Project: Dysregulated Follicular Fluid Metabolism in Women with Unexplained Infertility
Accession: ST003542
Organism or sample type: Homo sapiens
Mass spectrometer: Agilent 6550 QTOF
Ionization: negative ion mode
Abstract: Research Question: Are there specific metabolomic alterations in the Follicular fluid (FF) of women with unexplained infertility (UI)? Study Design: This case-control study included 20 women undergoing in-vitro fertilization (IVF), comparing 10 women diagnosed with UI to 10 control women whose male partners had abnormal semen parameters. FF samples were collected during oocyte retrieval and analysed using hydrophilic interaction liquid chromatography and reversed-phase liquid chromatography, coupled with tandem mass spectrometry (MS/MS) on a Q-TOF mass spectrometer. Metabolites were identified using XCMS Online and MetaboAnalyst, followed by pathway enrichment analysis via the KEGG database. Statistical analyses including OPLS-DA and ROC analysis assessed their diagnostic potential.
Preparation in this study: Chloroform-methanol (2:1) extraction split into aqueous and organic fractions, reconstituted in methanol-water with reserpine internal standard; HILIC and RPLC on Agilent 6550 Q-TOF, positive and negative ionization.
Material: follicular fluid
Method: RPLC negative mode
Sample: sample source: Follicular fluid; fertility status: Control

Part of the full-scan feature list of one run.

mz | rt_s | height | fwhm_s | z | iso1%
572.2966 | 472 | 1.1e3 | 33 | - | -
565.0065 | 476 | 3.0e3 | 226 | - | -
410.9911 | 476 | 2.5e3 | 92 | - | -
517.0034 | 476 | 2.5e3 | 87 | - | -
426.9964 | 476 | 2.5e3 | 49 | - | -
559.0042 | 476 | 2.4e3 | 94 | - | -
372.9926 | 476 | 2.3e3 | 167 | - | -
331.1922 | 476 | 1.6e3 | 30 | - | -
507.2100 | 476 | 1.6e3 | 25 | - | -
224.9950 | 476 | 1.5e3 | 73 | - | -
381.0621 | 476 | 1.2e3 | 26 | - | -
379.2465 | 476 | 1.2e3 | 36 | - | -
459.2723 | 476 | 1.1e3 | 42 | - | -
490.9968 | 480 | 3.2e3 | 227 | - | -
505.0033 | 480 | 3.1e3 | 172 | - | -
452.9955 | 480 | 2.9e3 | 179 | - | -
456.9941 | 480 | 2.8e3 | 101 | - | -
329.1867 | 480 | 2.6e3 | 31 | - | -
502.9964 | 480 | 2.6e3 | 92 | - | -
414.9910 | 480 | 2.5e3 | 108 | - | -
408.9919 | 480 | 2.5e3 | 123 | - | -
428.9932 | 480 | 2.4e3 | 73 | - | -
402.9906 | 480 | 2.1e3 | 128 | - | -
437.2861 | 480 | 2.1e3 | 26 | - | -
314.9863 | 480 | 1.8e3 | 42 | - | -
272.9938 | 480 | 1.6e3 | 102 | - | -
262.9934 | 480 | 1.6e3 | 115 | - | -
256.9839 | 480 | 1.4e3 | 56 | - | -
430.2921 | 484 | 3.9e3 | 40 | - | -
450.9952 | 484 | 3.0e3 | 131 | - | -
466.9937 | 484 | 2.8e3 | 114 | - | -
551.0072 | 484 | 2.7e3 | 230 | - | -
424.9929 | 484 | 2.7e3 | 150 | - | -
446.9957 | 484 | 2.3e3 | 179 | - | -
460.9991 | 484 | 2.3e3 | 290 | - | -
326.9893 | 484 | 1.6e3 | 96 | - | -
375.0436 | 484 | 1.6e3 | 36 | - | -
249.1481 | 484 | 1.5e3 | 34 | - | -
873.4165 | 484 | 1.5e3 | 22 | - | -
355.1951 | 484 | 1.3e3 | 23 | - | -
312.9918 | 484 | 1.3e3 | 58 | - | -
425.1995 | 484 | 1.2e3 | 36 | - | -
640.3959 | 490 | 3.9e3 | 47 | 1 | 39
569.0110 | 490 | 3.1e3 | 117 | - | -
312.2195 | 490 | 2.9e3 | 26 | - | -
341.2545 | 490 | 2.4e3 | 30 | - | -
335.2168 | 490 | 2.2e3 | 34 | - | -
413.2042 | 490 | 2.2e3 | 26 | - | -
474.2594 | 490 | 1.6e3 | 22 | - | -
230.9889 | 490 | 1.6e3 | 36 | - | -
323.2185 | 490 | 1.5e3 | 19 | - | -
154.9909 | 490 | 1.4e3 | 172 | - | -
226.9935 | 490 | 1.3e3 | 22 | - | -
555.0032 | 494 | 3.6e3 | 113 | - | -
430.9884 | 494 | 3.4e3 | 75 | - | -
601.0135 | 494 | 3.2e3 | 104 | - | -
488.9961 | 494 | 2.9e3 | 132 | - | -
539.0005 | 494 | 2.8e3 | 183 | - | -
287.2196 | 494 | 2.3e3 | 38 | - | -
591.0130 | 494 | 2.1e3 | 86 | - | -
278.9891 | 494 | 2.0e3 | 45 | - | -
168.8339 | 494 | 1.6e3 | 58 | - | -
377.0405 | 494 | 1.4e3 | 31 | - | -
548.2903 | 499 | 4.0e3 | 35 | 1 | 43
758.4591 | 499 | 3.8e3 | 19 | 1 | 45
597.0113 | 499 | 3.3e3 | 84 | - | -
463.2496 | 499 | 3.1e3 | 26 | - | -
574.3229 | 499 | 3.0e3 | 35 | - | -
468.9946 | 499 | 2.9e3 | 103 | - | -
529.0028 | 499 | 2.9e3 | 240 | - | -
527.0034 | 499 | 2.8e3 | 194 | - | -
448.9959 | 499 | 2.7e3 | 150 | - | -
474.9969 | 499 | 2.7e3 | 161 | - | -
482.9990 | 499 | 2.7e3 | 148 | - | -
442.9942 | 499 | 2.6e3 | 74 | - | -
571.0073 | 499 | 2.5e3 | 226 | - | -
227.1977 | 499 | 2.1e3 | 38 | - | -
355.1090 | 499 | 1.9e3 | 16 | - | -
202.9919 | 499 | 1.4e3 | 73 | - | -
162.9989 | 499 | 1.3e3 | 168 | - | -
194.9864 | 499 | 1.3e3 | 96 | - | -
253.2144 | 502 | 4.0e3 | 27 | - | -
313.2322 | 502 | 3.5e3 | 19 | - | -
587.0085 | 502 | 3.4e3 | 106 | - | -
463.3023 | 502 | 3.3e3 | 16 | - | -
434.9916 | 502 | 3.0e3 | 95 | - | -
581.0067 | 502 | 3.0e3 | 150 | - | -
536.2332 | 502 | 3.0e3 | 21 | - | -
613.0107 | 502 | 3.0e3 | 128 | - | -
495.0001 | 502 | 2.9e3 | 122 | - | -
535.0014 | 502 | 2.8e3 | 110 | - | -
605.0084 | 502 | 2.8e3 | 206 | - | -
481.0013 | 502 | 2.8e3 | 121 | - | -
436.9947 | 502 | 2.8e3 | 125 | - | -
547.0025 | 502 | 2.8e3 | 89 | - | -
508.9995 | 502 | 2.8e3 | 159 | - | -
567.0028 | 502 | 2.7e3 | 105 | - | -
479.0001 | 502 | 2.7e3 | 126 | - | -
591.0073 | 502 | 2.7e3 | 166 | - | -
595.0106 | 502 | 2.6e3 | 114 | - | -
511.0021 | 502 | 2.6e3 | 213 | - | -
969.5865 | 502 | 2.5e3 | 16 | - | -
525.0018 | 502 | 2.4e3 | 249 | - | -
611.0105 | 502 | 2.4e3 | 206 | - | -
585.0065 | 502 | 2.4e3 | 226 | - | -
647.0140 | 502 | 2.2e3 | 159 | - | -
639.0134 | 502 | 2.2e3 | 103 | - | -
228.9887 | 502 | 2.1e3 | 135 | - | -
257.2086 | 502 | 2.0e3 | 27 | - | -
646.2247 | 502 | 1.9e3 | 22 | - | -
240.9894 | 502 | 1.9e3 | 154 | - | -
284.9928 | 502 | 1.8e3 | 146 | - | -
306.9903 | 502 | 1.6e3 | 150 | - | -
515.3026 | 502 | 1.6e3 | 19 | - | -
488.2872 | 502 | 1.5e3 | 16 | - | -
344.9963 | 502 | 1.5e3 | 55 | - | -
709.0183 | 502 | 1.5e3 | 39 | - | -
425.2684 | 502 | 1.4e3 | 33 | - | -
475.3040 | 502 | 1.3e3 | 37 | - | -
487.3132 | 506 | 3.1e3 | 22 | - | -
583.0109 | 506 | 3.1e3 | 98 | - | -
520.9983 | 506 | 2.7e3 | 85 | - | -
515.0013 | 506 | 2.7e3 | 220 | - | -
629.0148 | 506 | 2.6e3 | 104 | - | -
561.0064 | 506 | 2.5e3 | 165 | - | -
617.0090 | 506 | 2.5e3 | 211 | - | -
553.0041 | 506 | 2.4e3 | 163 | - | -
631.0098 | 506 | 2.4e3 | 148 | - | -
615.0112 | 506 | 2.4e3 | 135 | - | -
643.0173 | 506 | 2.3e3 | 100 | - | -
633.0134 | 506 | 2.3e3 | 210 | - | -
670.2131 | 506 | 2.2e3 | 19 | - | -
428.9877 | 506 | 2.0e3 | 29 | - | -
498.9301 | 506 | 2.0e3 | 25 | - | -
672.2119 | 506 | 1.9e3 | 15 | - | -
673.0214 | 506 | 1.9e3 | 71 | - | -
280.9896 | 506 | 1.8e3 | 49 | - | -
338.9923 | 506 | 1.7e3 | 34 | - | -
314.9914 | 506 | 1.5e3 | 49 | - | -
210.9972 | 506 | 1.5e3 | 37 | - | -
270.9817 | 506 | 1.4e3 | 176 | - | -
222.9980 | 506 | 1.2e3 | 57 | - | -
238.9926 | 506 | 1.1e3 | 71 | - | -
405.2605 | 509 | 3.9e3 | 35 | - | -
888.4979 | 509 | 3.4e3 | 26 | 1 | 41
816.4824 | 509 | 3.3e3 | 23 | - | -
619.0114 | 509 | 3.1e3 | 133 | - | -
616.2527 | 509 | 3.1e3 | 19 | - | -
533.0031 | 509 | 2.9e3 | 211 | - | -
411.2502 | 509 | 2.8e3 | 26 | - | -
557.0062 | 509 | 2.8e3 | 131 | - | -
506.9988 | 509 | 2.7e3 | 202 | - | -
645.0141 | 509 | 2.7e3 | 123 | - | -
573.0036 | 509 | 2.7e3 | 121 | - | -
462.9988 | 509 | 2.7e3 | 197 | - | -
609.0127 | 509 | 2.6e3 | 227 | - | -
808.4769 | 509 | 2.4e3 | 19 | - | -
635.0132 | 509 | 2.1e3 | 141 | - | -
664.1982 | 509 | 2.1e3 | 15 | - | -
666.1937 | 509 | 1.9e3 | 15 | - | -
648.2140 | 509 | 1.7e3 | 15 | - | -
703.0265 | 509 | 1.4e3 | 63 | - | -
665.0155 | 515 | 2.1e3 | 68 | - | -
677.0199 | 515 | 1.9e3 | 65 | - | -
569.2694 | 515 | 1.7e3 | 34 | - | -
910.4866 | 515 | 1.7e3 | 15 | - | -
616.2940 | 515 | 1.4e3 | 15 | - | -
760.4768 | 517 | 4.1e3 | 37 | 1 | 42
313.2364 | 517 | 2.7e3 | 16 | - | -
661.0141 | 517 | 2.2e3 | 193 | - | -
457.3080 | 517 | 2.2e3 | 21 | - | -
655.0169 | 517 | 2.2e3 | 89 | - | -
492.3055 | 517 | 1.9e3 | 33 | - | -
275.1656 | 517 | 1.8e3 | 45 | - | -
691.0206 | 517 | 1.7e3 | 96 | - | -
830.4969 | 521 | 3.5e3 | 27 | - | -
651.0142 | 521 | 2.3e3 | 193 | - | -
792.4814 | 521 | 2.3e3 | 16 | - | -
493.3128 | 521 | 2.0e3 | 49 | - | -
675.0197 | 521 | 1.8e3 | 94 | - | -
711.0232 | 521 | 1.7e3 | 64 | - | -
544.2970 | 521 | 1.5e3 | 13 | - | -
339.2519 | 525 | 4.0e3 | 30 | - | -
333.2185 | 525 | 3.5e3 | 28 | - | -
437.2309 | 525 | 2.6e3 | 32 | - | -
307.2011 | 525 | 2.1e3 | 30 | - | -
336.2504 | 525 | 2.0e3 | 16 | - | -
454.3222 | 525 | 1.7e3 | 44 | - | -
447.2730 | 525 | 1.7e3 | 15 | - | -
345.2396 | 528 | 4.0e3 | 37 | - | -
342.2619 | 528 | 3.3e3 | 30 | - | -
497.3455 | 528 | 3.2e3 | 59 | 1 | 43
863.4914 | 528 | 2.9e3 | 47 | - | -
766.5580 | 528 | 2.1e3 | 22 | - | -
575.3526 | 528 | 1.8e3 | 18 | - | -
792.5714 | 528 | 1.1e3 | 15 | - | -
351.2517 | 531 | 3.9e3 | 33 | - | -
312.2528 | 531 | 3.6e3 | 22 | - | -
319.2618 | 531 | 2.4e3 | 26 | - | -
299.0141 | 531 | 1.7e3 | 103 | - | -
486.2855 | 531 | 1.4e3 | 14 | - | -
433.2956 | 536 | 3.0e3 | 44 | - | -
471.2278 | 536 | 1.6e3 | 29 | - | -
224.0674 | 536 | 1.5e3 | 36 | - | -
397.1368 | 536 | 1.4e3 | 25 | - | -
353.2675 | 539 | 2.4e3 | 29 | - | -
451.3018 | 539 | 2.2e3 | 36 | - | -
413.2386 | 539 | 1.8e3 | 16 | - | -
368.2780 | 539 | 1.7e3 | 22 | - | -
723.0275 | 539 | 1.2e3 | 25 | - | -
338.2669 | 543 | 3.5e3 | 23 | - | -
931.6149 | 543 | 3.1e3 | 27 | 1 | 52
377.2670 | 543 | 2.8e3 | 30 | - | -
842.5885 | 543 | 2.3e3 | 19 | - | -
413.3039 | 543 | 2.0e3 | 20 | - | -
455.2499 | 543 | 2.0e3 | 44 | - | -
999.6374 | 543 | 1.9e3 | 27 | - | -
326.2685 | 543 | 1.5e3 | 23 | - | -
371.2572 | 547 | 4.0e3 | 22 | - | -
864.5003 | 547 | 3.8e3 | 56 | 1 | 45
703.5094 | 547 | 2.7e3 | 14 | - | -
285.2413 | 547 | 2.3e3 | 27 | - | -
614.3409 | 547 | 2.2e3 | 37 | - | -
304.2341 | 547 | 2.0e3 | 48 | - | -
910.6491 | 547 | 1.9e3 | 14 | - | -
701.0223 | 547 | 1.7e3 | 86 | - | -
341.2668 | 547 | 1.6e3 | 19 | - | -
571.2882 | 550 | 3.8e3 | 45 | - | -
477.3199 | 550 | 3.3e3 | 44 | - | -
379.2842 | 550 | 2.4e3 | 19 | - | -
957.6308 | 550 | 2.1e3 | 16 | - | -
389.2666 | 554 | 3.6e3 | 41 | - | -
362.2369 | 554 | 3.0e3 | 26 | - | -
378.2947 | 554 | 2.4e3 | 16 | - | -
592.2978 | 554 | 2.4e3 | 47 | - | -
367.2794 | 554 | 2.3e3 | 25 | - | -
363.2086 | 558 | 3.8e3 | 26 | - | -
645.3000 | 558 | 3.5e3 | 40 | - | -
592.2554 | 558 | 3.1e3 | 50 | - | -
846.5276 | 558 | 2.9e3 | 23 | - | -
640.2009 | 558 | 2.4e3 | 38 | - | -
583.0067 | 558 | 2.2e3 | 122 | - | -
523.3084 | 558 | 2.2e3 | 25 | - | -
646.2194 | 558 | 2.1e3 | 18 | - | -
642.1970 | 558 | 2.0e3 | 50 | - | -
350.2741 | 558 | 2.0e3 | 26 | - | -
427.2598 | 558 | 2.0e3 | 18 | - | -
475.3241 | 558 | 1.9e3 | 18 | - | -
600.2878 | 558 | 1.9e3 | 44 | - | -
409.2372 | 561 | 4.1e3 | 64 | - | -
499.3122 | 561 | 3.7e3 | 26 | - | -
412.2850 | 561 | 3.6e3 | 26 | - | -
459.3107 | 561 | 3.4e3 | 46 | - | -
530.9924 | 561 | 3.3e3 | 45 | - | -
388.2524 | 561 | 3.3e3 | 29 | - | -
381.2309 | 561 | 2.9e3 | 30 | - | -
423.3106 | 561 | 2.9e3 | 37 | - | -
345.2772 | 561 | 2.8e3 | 18 | - | -
153.8673 | 561 | 2.7e3 | 67 | - | -
725.0257 | 561 | 2.1e3 | 59 | - | -
699.0191 | 561 | 1.9e3 | 96 | - | -
521.0068 | 561 | 1.9e3 | 26 | - | -
300.9948 | 561 | 1.8e3 | 50 | - | -
735.0212 | 561 | 1.7e3 | 48 | - | -
214.9936 | 561 | 1.7e3 | 30 | - | -
984.6852 | 561 | 1.7e3 | 14 | - | -
361.2458 | 565 | 3.6e3 | 14 | - | -
305.2465 | 565 | 3.3e3 | 37 | - | -
441.2759 | 565 | 3.3e3 | 22 | - | -
193.8141 | 565 | 2.7e3 | 60 | - | -
683.0158 | 565 | 2.4e3 | 163 | - | -
483.0016 | 565 | 2.3e3 | 71 | - | -
360.9958 | 565 | 2.2e3 | 85 | - | -
693.0179 | 565 | 2.1e3 | 134 | - | -
447.2551 | 565 | 2.0e3 | 22 | - | -
647.3165 | 565 | 2.0e3 | 23 | - | -
330.9932 | 565 | 2.0e3 | 44 | - | -
224.9961 | 565 | 1.9e3 | 23 | - | -
534.9952 | 565 | 1.8e3 | 45 | - | -
232.9842 | 565 | 1.6e3 | 205 | - | -
834.5294 | 569 | 2.8e3 | 30 | - | -
174.8380 | 569 | 2.7e3 | 44 | - | -
354.2989 | 569 | 2.7e3 | 18 | - | -
525.3767 | 569 | 2.6e3 | 67 | - | -
417.3325 | 569 | 2.5e3 | 26 | - | -
172.8404 | 569 | 2.4e3 | 52 | - | -
595.0004 | 569 | 2.4e3 | 26 | - | -
488.9941 | 569 | 2.2e3 | 36 | - | -
314.9863 | 569 | 2.0e3 | 29 | - | -
363.0013 | 569 | 1.9e3 | 26 | - | -
405.3007 | 572 | 3.7e3 | 30 | - | -
439.2396 | 572 | 3.4e3 | 23 | - | -
549.3756 | 572 | 2.9e3 | 49 | - | -
416.3106 | 572 | 2.7e3 | 15 | - | -
380.3136 | 572 | 2.7e3 | 23 | - | -
557.0061 | 572 | 2.5e3 | 118 | - | -
689.0130 | 572 | 2.2e3 | 153 | - | -
402.9980 | 572 | 2.1e3 | 53 | - | -
448.3091 | 572 | 2.1e3 | 18 | - | -
410.9980 | 572 | 1.9e3 | 63 | - | -
178.9917 | 572 | 1.9e3 | 192 | - | -
415.2236 | 576 | 3.9e3 | 27 | - | -
327.2871 | 576 | 3.9e3 | 23 | - | -
501.3259 | 576 | 3.1e3 | 30 | - | -
351.2881 | 576 | 3.0e3 | 23 | - | -
368.3137 | 576 | 2.5e3 | 16 | - | -
729.0223 | 576 | 2.2e3 | 78 | - | -
619.0051 | 576 | 2.1e3 | 33 | - | -
623.3127 | 576 | 2.1e3 | 41 | - | -
155.8643 | 576 | 1.9e3 | 27 | - | -
290.9940 | 576 | 1.7e3 | 33 | - | -
154.9918 | 576 | 1.7e3 | 38 | - | -
670.2282 | 581 | 3.4e3 | 31 | - | -
674.2480 | 581 | 3.4e3 | 16 | - | -
892.5317 | 581 | 3.4e3 | 23 | - | -
676.2465 | 581 | 3.3e3 | 38 | - | -
402.2989 | 581 | 2.9e3 | 33 | - | -
307.2627 | 581 | 2.8e3 | 15 | - | -
310.9946 | 581 | 1.7e3 | 30 | - | -
407.3141 | 584 | 3.9e3 | 31 | - | -
988.7036 | 584 | 3.8e3 | 27 | - | -
668.2304 | 584 | 3.7e3 | 27 | - | -
986.7010 | 584 | 3.3e3 | 27 | - | -
423.2488 | 584 | 3.1e3 | 20 | - | -
394.3269 | 584 | 3.0e3 | 15 | - | -
678.2524 | 584 | 2.2e3 | 16 | - | -
375.3226 | 584 | 2.0e3 | 15 | - | -
463.2252 | 589 | 3.9e3 | 19 | - | -
409.3284 | 589 | 3.5e3 | 19 | - | -
659.0135 | 589 | 2.6e3 | 186 | - | -
435.2502 | 589 | 2.3e3 | 30 | - | -
711.0143 | 589 | 2.3e3 | 65 | - | -
154.8974 | 589 | 2.2e3 | 33 | - | -
452.9988 | 589 | 2.2e3 | 61 | - | -
697.0124 | 589 | 2.1e3 | 75 | - | -
749.0117 | 589 | 2.0e3 | 37 | - | -
699.0107 | 589 | 2.0e3 | 38 | - | -
428.3165 | 592 | 3.8e3 | 26 | - | -
990.7286 | 592 | 3.6e3 | 16 | - | -
554.4092 | 592 | 3.2e3 | 45 | - | -
315.2520 | 592 | 2.9e3 | 44 | - | -
180.9897 | 592 | 2.5e3 | 122 | - | -
430.9966 | 592 | 2.4e3 | 89 | - | -
354.9960 | 592 | 2.4e3 | 58 | - | -
629.0084 | 592 | 2.3e3 | 106 | - | -
457.0008 | 592 | 2.3e3 | 52 | - | -
779.0151 | 592 | 2.2e3 | 60 | - | -
665.0143 | 592 | 2.2e3 | 82 | - | -
383.0014 | 592 | 2.2e3 | 33 | - | -
446.9963 | 592 | 2.2e3 | 80 | - | -
787.0127 | 592 | 2.2e3 | 65 | - | -
727.0140 | 592 | 2.2e3 | 41 | - | -
803.0149 | 592 | 2.1e3 | 21 | - | -
266.9874 | 596 | 3.9e3 | 106 | - | -
321.2094 | 596 | 3.6e3 | 26 | - | -
703.2915 | 596 | 3.3e3 | 14 | - | -
580.9950 | 596 | 2.8e3 | 32 | - | -
510.2543 | 596 | 2.8e3 | 21 | - | -
240.9913 | 596 | 2.6e3 | 77 | - | -
857.0185 | 596 | 2.6e3 | 41 | - | -
621.0097 | 596 | 2.5e3 | 201 | - | -
292.9850 | 596 | 2.5e3 | 26 | - | -
284.9940 | 596 | 2.5e3 | 140 | - | -
783.0182 | 596 | 2.4e3 | 30 | - | -
346.9931 | 596 | 2.4e3 | 263 | - | -
741.0148 | 596 | 2.4e3 | 99 | - | -
679.0114 | 596 | 2.4e3 | 56 | - | -
655.0106 | 596 | 2.4e3 | 117 | - | -
358.9935 | 596 | 2.3e3 | 102 | - | -
739.0079 | 596 | 2.3e3 | 68 | - | -
444.9998 | 596 | 2.3e3 | 94 | - | -
306.9946 | 596 | 2.2e3 | 85 | - | -
769.0147 | 596 | 2.2e3 | 69 | - | -
811.0141 | 596 | 2.2e3 | 61 | - | -
675.0094 | 596 | 2.2e3 | 103 | - | -
428.9948 | 596 | 2.2e3 | 65 | - | -
350.9978 | 596 | 2.2e3 | 81 | - | -
799.0164 | 596 | 2.2e3 | 29 | - | -
252.9917 | 596 | 2.2e3 | 74 | - | -
725.0130 | 596 | 2.2e3 | 45 | - | -
433.0001 | 596 | 2.2e3 | 125 | - | -
649.0110 | 596 | 2.2e3 | 136 | - | -
781.0151 | 596 | 2.1e3 | 37 | - | -
236.9941 | 596 | 2.1e3 | 63 | - | -
839.0168 | 596 | 2.1e3 | 40 | - | -
314.9910 | 596 | 2.1e3 | 57 | - | -
807.0156 | 596 | 2.0e3 | 69 | - | -
571.3648 | 600 | 3.6e3 | 38 | - | -
574.3479 | 600 | 3.5e3 | 22 | - | -
579.4219 | 600 | 3.5e3 | 24 | - | -
417.2363 | 600 | 2.9e3 | 18 | - | -
449.0005 | 600 | 2.7e3 | 135 | - | -
228.9901 | 600 | 2.7e3 | 111 | - | -
324.9932 | 600 | 2.5e3 | 256 | - | -
869.0207 | 600 | 2.4e3 | 28 | - | -
833.0181 | 600 | 2.4e3 | 49 | - | -
837.0154 | 600 | 2.4e3 | 65 | - | -
298.9910 | 600 | 2.3e3 | 143 | - | -
755.0147 | 600 | 2.3e3 | 111 | - | -
561.0036 | 600 | 2.3e3 | 69 | - | -
